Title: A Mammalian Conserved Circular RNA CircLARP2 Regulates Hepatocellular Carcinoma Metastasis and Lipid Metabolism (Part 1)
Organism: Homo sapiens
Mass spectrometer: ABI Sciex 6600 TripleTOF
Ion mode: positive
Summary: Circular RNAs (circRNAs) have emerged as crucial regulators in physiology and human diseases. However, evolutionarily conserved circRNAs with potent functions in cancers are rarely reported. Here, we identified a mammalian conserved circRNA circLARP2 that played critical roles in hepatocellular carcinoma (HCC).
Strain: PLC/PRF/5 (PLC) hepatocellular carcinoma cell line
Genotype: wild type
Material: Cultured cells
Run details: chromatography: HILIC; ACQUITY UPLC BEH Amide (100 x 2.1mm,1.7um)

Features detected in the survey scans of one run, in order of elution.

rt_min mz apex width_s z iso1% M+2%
17.97 845.7939 8.0e7 5 1 61 20
18.00 563.5386 1.5e9 5 1 41 9
18.00 537.5231 8.1e8 5 1 38 8
18.00 836.8046 5.6e8 5 1 59 21
18.00 864.8321 1.8e8 6 1 48 11
18.00 551.5025 1.0e8 12 1 41 9
18.00 819.7783 8.9e7 5 1 53 16
18.00 591.5658 7.4e7 7 1 42 9
18.01 810.7892 1.3e8 4 1 56 17
18.01 841.7602 1.2e8 6 1 58 18
18.01 815.7446 3.8e7 5 1 52 16
18.06 986.9065 1.1e8 5 1 54 22
18.06 963.8335 4.9e7 5 1 62 20
18.07 932.8616 8.6e8 5 1 66 29
18.07 958.8773 6.7e8 5 1 69 35
18.07 659.5960 1.5e8 5 1 44 15
18.07 984.8935 1.3e8 6 1 76 -
18.07 631.5648 7.2e7 10 1 44 -
18.09 633.5804 1.6e8 5 1 44 11
18.09 937.8177 6.1e7 6 1 57 21
18.10 906.8461 5.1e8 5 1 65 23
18.10 605.5492 1.2e8 9 1 43 -
18.10 911.8022 3.6e7 5 1 60 19
18.11 880.8306 1.7e8 4 1 64 20
18.11 577.5545 8.3e7 6 1 46 10
18.11 607.5649 7.8e7 5 1 40 10
18.11 551.5389 5.8e7 8 1 45 7
18.11 579.5341 5.6e7 7 1 39 8
18.11 850.8209 5.3e7 6 1 60 20
18.11 876.8366 3.3e7 7 1 59 -
18.13 1375.2955 7.4e7 3 1 110 52
18.15 696.6638 9.7e7 4 1 55 15
18.15 701.6190 6.2e7 6 1 53 15
18.15 888.8362 5.5e7 6 1 69 -
18.16 369.3507 1.6e9 5 1 30 4
18.16 1349.2793 6.2e7 4 1 94 52
18.16 862.8204 5.1e7 5 1 66 -
18.18 946.8773 1.1e8 6 1 69 28
18.18 972.8938 9.7e7 5 1 66 34
18.19 920.8596 4.5e7 7 1 66 24
18.21 890.8514 1.5e8 6 1 65 -
18.21 617.5854 1.1e8 6 1 44 15
18.21 895.8064 4.2e7 5 1 66 24
18.21 918.8819 3.8e7 6 1 60 -
18.22 591.5697 5.7e8 5 1 42 11
18.22 563.5387 1.1e8 6 1 43 -
18.22 869.7914 9.8e7 5 1 59 18
18.22 916.8673 4.9e7 6 1 73 -
18.22 847.8094 4.0e7 5 1 60 22
18.23 565.5543 4.2e8 5 1 40 9
18.23 864.8357 3.1e8 5 1 60 25
18.23 892.8651 1.1e8 5 1 52 13
18.23 537.5231 8.4e7 6 1 40 8
18.23 843.7758 3.1e7 5 1 64 23
18.24 838.8203 8.7e7 4 1 59 20
18.28 986.9082 6.2e8 5 1 73 35
18.28 687.6270 1.2e8 6 1 54 21
18.28 1014.9381 9.0e7 6 1 63 25
18.28 1012.9244 8.8e7 6 1 72 -
18.28 991.8648 5.1e7 6 1 69 25
18.30 960.8927 6.6e8 6 1 70 28
18.30 661.6114 1.0e8 6 1 50 15
18.30 965.8488 6.0e7 6 1 63 22
18.32 934.8774 2.9e8 5 1 67 25
18.34 908.8617 6.8e7 4 1 64 22
18.34 939.8333 3.1e7 6 1 62 23
18.38 1000.9248 8.6e7 5 1 72 42
18.38 755.6659 4.7e7 4 1 56 19
18.39 974.9089 1.1e8 6 1 69 28
18.39 750.7106 4.4e7 5 1 56 23
18.40 729.6503 5.1e7 6 1 54 16
18.40 948.8914 5.0e7 4 1 63 22
18.40 724.6950 4.2e7 5 1 52 15
18.40 1431.3573 3.4e7 5 1 106 57
18.42 369.3507 6.2e8 6 1 31 4
18.43 918.8831 4.1e7 6 1 67 -
18.44 619.6011 1.1e8 5 1 47 11
18.44 892.8672 7.1e7 5 1 65 29
18.44 565.5545 3.7e7 5 1 43 10
18.45 649.5903 1.6e8 5 1 51 13
18.45 593.5856 7.0e7 4 1 45 9
18.45 948.8711 6.7e7 3 - - -
18.46 1014.9400 2.8e8 5 1 74 40
18.47 715.6583 5.6e7 5 1 48 16
18.47 623.5749 4.4e7 5 1 48 13
18.47 1042.9701 3.7e7 6 1 70 31
18.50 988.9241 5.4e8 6 1 68 32
18.50 689.6428 1.1e8 5 1 51 14
18.50 993.8806 5.3e7 7 1 69 22
18.50 603.5335 4.7e7 7 1 42 -
18.51 962.9086 3.2e8 5 1 68 25
18.51 663.6277 4.1e7 5 1 45 11
18.51 967.8649 3.3e7 6 1 71 27
18.53 936.8934 5.7e7 5 1 73 23
18.59 1002.9405 6.5e7 6 1 72 35
18.60 976.9240 4.5e7 5 1 73 27
18.63 647.6323 5.6e7 5 1 48 14
18.63 778.7421 4.0e7 4 1 58 -
18.63 920.8987 3.9e7 5 1 62 24
18.64 369.3507 9.3e8 5 1 30 4
18.64 752.7262 9.7e7 5 1 57 16
18.64 757.6816 6.4e7 6 1 61 17
18.64 1042.9716 5.8e7 5 1 77 49
18.64 621.6168 3.4e7 5 1 42 12
18.64 1281.0503 3.3e7 5 1 92 43
18.65 1487.4198 8.4e7 5 1 111 64
18.65 1104.0438 3.2e7 5 1 85 40
18.66 649.5904 3.1e7 6 1 48 -
18.69 1016.9555 2.0e8 6 1 73 35
18.69 990.9398 1.9e8 5 1 71 27
18.69 717.6739 3.9e7 5 1 48 14
18.71 964.9245 3.9e7 5 1 70 25
18.84 1044.9875 3.9e7 6 1 75 36
18.86 1018.9718 5.3e7 5 1 68 28
18.86 785.7130 4.6e7 5 1 54 17
18.86 1543.4832 3.7e7 5 1 114 71
18.88 780.7576 4.6e7 5 1 60 20
18.89 369.3508 5.5e8 6 1 30 4
18.89 1517.4671 3.3e7 5 1 114 71
19.11 369.3508 1.4e8 5 1 30 4
